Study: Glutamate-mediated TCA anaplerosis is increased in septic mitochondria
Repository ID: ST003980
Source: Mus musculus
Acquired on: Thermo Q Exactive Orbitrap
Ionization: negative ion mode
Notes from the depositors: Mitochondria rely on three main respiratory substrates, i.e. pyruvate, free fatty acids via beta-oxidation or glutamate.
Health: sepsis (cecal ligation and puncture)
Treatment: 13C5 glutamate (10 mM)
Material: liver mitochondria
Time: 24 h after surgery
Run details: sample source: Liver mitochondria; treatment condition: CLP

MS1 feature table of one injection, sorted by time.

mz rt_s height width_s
116.929 713 3.4e6 23
115.921 713 3.4e6 21
119.035 713 4.5e5 4
117.929 713 4.0e5 22
117.056 715 2.8e6 52
121.030 717 1.7e6 129
96.976 717 4.2e5 110
119.035 717 4.1e5 3
151.063 717 1.1e6 5
119.035 721 4.3e5 3
344.184 721 3.1e5 9
151.063 722 9.6e5 4
200.166 723 3.0e5 86
119.035 724 4.3e5 6
137.025 724 2.8e5 238
151.063 726 9.0e5 5
185.044 727 2.1e6 32
218.104 728 2.1e6 11
300.107 728 2.4e5 9
214.182 728 4.7e6 9
119.035 729 4.2e5 6
151.063 730 7.9e5 8
115.921 731 3.9e6 9
129.056 731 1.2e6 15
212.076 733 4.4e6 76
116.929 733 3.5e6 2
352.159 733 2.6e5 34
115.921 734 3.8e6 3
214.182 735 4.0e6 4
116.929 735 3.8e6 4
119.035 735 3.7e5 5
115.921 736 4.3e6 4
121.030 736 1.9e6 9
151.063 738 6.6e5 4
214.182 738 4.0e6 10
116.921 738 5.6e5 28
212.076 739 4.4e6 6
693.119 740 3.3e5 7
428.060 740 8.8e5 11
300.194 740 7.1e5 12
117.929 740 4.6e5 32
116.929 741 4.2e6 6
360.072 741 5.1e5 7
100.934 741 9.0e5 33
151.063 744 6.4e5 5
132.924 745 2.5e5 28
113.926 745 2.2e5 29
115.921 745 4.9e6 3
116.929 745 4.1e6 6
110.976 745 1.1e6 89
130.944 745 1.1e6 31
99.926 745 1.1e6 33
99.045 745 4.9e5 32
98.972 745 3.6e5 90
121.030 746 1.9e6 4
151.063 746 6.1e5 7
114.093 746 5.6e5 68
119.035 746 3.6e5 2
115.921 747 4.1e6 2
286.178 747 4.6e5 12
98.949 747 4.8e5 7
119.035 749 3.8e5 4
214.182 750 3.5e6 9
463.185 750 4.8e5 11
218.140 751 1.3e6 202
212.076 753 4.9e6 9
121.030 753 1.9e6 9
122.061 753 2.2e5 288
233.061 759 9.0e5 10
151.063 759 5.4e5 3
101.025 760 1.9e6 280
121.030 760 1.9e6 54
316.189 760 2.5e5 12
214.182 761 3.4e6 17
280.160 762 5.6e5 33
245.115 763 1.3e6 5
212.076 763 5.2e6 11
255.090 763 4.1e5 7
227.104 764 5.0e5 10
259.131 765 1.3e6 11
267.097 765 8.1e5 10
130.088 765 4.2e5 13
415.221 766 4.4e5 10
281.113 766 3.5e5 11
119.035 768 3.3e5 9
119.035 774 3.2e5 2
115.921 775 1.3e6 34
214.182 775 3.1e6 39
158.119 775 7.8e5 203
169.062 775 3.0e5 18
203.050 776 5.0e5 9
138.056 776 1.1e6 8
119.035 776 3.2e5 6
433.258 778 4.1e5 19
227.104 780 6.7e5 2
316.152 780 2.6e5 15
164.047 781 7.4e5 14
173.082 781 3.7e5 13
330.168 782 2.3e5 11
119.035 782 3.2e5 8
330.204 783 8.0e5 18
326.209 786 4.5e5 12
388.174 787 3.7e5 11
349.100 788 7.7e5 12
267.097 788 4.4e6 11
527.235 788 3.1e5 7
130.088 789 1.7e6 11
183.114 789 4.8e5 11
113.036 789 3.3e5 11
241.120 789 1.1e6 8
154.088 790 6.7e5 76
363.116 791 9.5e5 11
176.039 794 3.3e5 8
151.063 794 4.0e5 6
169.049 795 1.8e6 41
261.125 795 7.8e5 45
119.035 795 3.3e5 7
151.063 799 3.8e5 2
246.982 799 2.9e5 126
228.198 800 8.1e5 44
181.010 801 4.4e5 132
151.063 802 4.1e5 3
99.007 804 2.9e5 105
277.087 805 5.4e5 9
119.035 805 3.1e5 11
273.146 805 2.4e6 10
113.022 805 7.0e5 103
151.063 805 5.1e5 8
355.149 805 3.0e5 8
329.087 806 2.7e5 8
117.020 807 2.9e6 5
307.105 807 1.5e6 8
96.960 807 1.3e6 44
314.209 807 2.9e5 13
318.114 808 2.6e5 7
360.178 808 2.5e5 9
117.020 808 3.6e6 2
73.030 808 5.4e5 15
284.119 808 5.1e5 9
270.104 809 6.0e5 9
445.083 809 5.6e5 5
120.030 809 4.6e5 7
709.229 809 2.9e5 4
117.020 810 3.9e6 11
423.101 810 3.5e6 10
76.040 810 5.6e5 11
687.247 810 4.2e5 6
133.052 810 2.3e5 10
189.065 811 1.1e6 3
825.222 811 3.9e5 10
119.035 811 2.3e5 9
101.025 812 9.3e5 3
94.030 812 9.1e5 2
87.047 812 3.7e5 19
151.063 812 3.3e5 7
88.049 813 1.5e6 13
401.108 813 3.1e5 7
803.240 814 1.1e6 23
189.566 814 4.0e5 5
417.093 815 7.0e5 24
804.244 816 3.6e5 12
380.126 816 2.6e5 7
134.047 817 7.3e5 13
112.986 818 1.2e6 9
403.123 818 7.6e5 24
401.108 818 3.5e5 7
376.995 818 3.0e5 9
261.073 819 3.8e6 14
214.182 819 2.4e6 11
89.025 819 1.0e6 4
94.030 819 8.9e5 7
110.976 819 7.5e5 8
154.088 819 6.3e5 43
167.070 819 4.9e5 10
112.986 819 1.3e6 4
75.009 819 1.1e6 2
101.025 819 1.0e6 13
307.131 819 5.7e5 16
782.262 820 6.9e5 16
262.077 820 3.5e5 17
336.150 820 3.4e5 9
275.126 821 1.3e6 15
189.566 821 6.7e5 7
379.106 821 3.7e5 9
229.047 821 3.2e5 7
96.960 822 1.2e6 4
376.996 822 4.5e5 8
381.295 822 4.2e5 9
246.099 822 3.8e5 11
361.126 822 7.8e5 15
289.141 822 5.9e5 10
202.109 822 2.7e5 10
277.141 822 2.2e5 14
335.147 823 2.6e6 12
781.259 823 2.4e6 17
759.277 823 1.6e6 7
94.786 823 1.2e6 12
231.136 823 9.2e5 14
94.911 823 2.3e5 10
321.131 823 1.2e6 20
